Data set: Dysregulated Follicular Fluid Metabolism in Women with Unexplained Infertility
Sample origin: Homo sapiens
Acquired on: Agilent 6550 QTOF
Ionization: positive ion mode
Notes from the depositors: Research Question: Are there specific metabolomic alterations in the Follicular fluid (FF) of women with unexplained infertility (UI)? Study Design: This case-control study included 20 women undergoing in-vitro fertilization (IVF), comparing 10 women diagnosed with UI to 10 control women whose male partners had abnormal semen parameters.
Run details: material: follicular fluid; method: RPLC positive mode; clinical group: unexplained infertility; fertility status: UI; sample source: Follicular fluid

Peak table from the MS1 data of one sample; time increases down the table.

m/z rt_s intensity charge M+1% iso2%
108.0672 1269 1.4e3 - - -
120.0887 1269 7.8e2 - - -
137.0433 1269 7.6e2 - - -
146.0597 1271 7.4e2 - - -
162.1113 1271 3.8e2 - - -
252.7988 1271 3.3e2 - - -
112.8944 1271 2.9e2 - - -
195.1343 1272 6.3e2 - - -
167.0698 1273 5.5e2 - - -
102.0546 1273 4.4e2 - - -
240.0825 1273 4.0e2 - - -
436.3397 1273 3.9e2 - - -
108.0443 1274 7.9e2 - - -
133.9742 1274 3.9e2 - - -
478.6150 1274 3.6e2 - - -
176.1025 1274 3.1e2 - - -
198.8608 1274 2.9e2 - - -
149.0634 1275 9.3e2 - - -
191.0817 1275 4.1e2 - - -
293.2423 1275 3.6e2 - - -
112.9773 1275 3.3e2 - - -
120.0477 1277 7.4e2 - - -
225.1096 1277 5.4e2 - - -
255.1063 1277 3.1e2 - - -
267.0784 1278 3.2e2 - - -
137.0665 1279 1.1e3 - - -
101.0188 1279 5.7e2 - - -
105.0332 1279 5.4e2 - - -
115.0744 1279 4.5e2 - - -
237.1470 1279 4.1e2 - - -
255.0455 1279 4.0e2 - - -
135.0527 1280 1.4e3 - - -
112.0814 1280 5.6e2 - - -
211.1325 1280 3.4e2 - - -
540.5918 1280 3.3e2 - - -
137.0437 1281 5.9e2 - - -
205.0835 1281 4.8e2 - - -
261.1291 1281 3.2e2 - - -
384.3322 1283 3.7e2 - - -
258.8154 1283 2.7e2 - - -
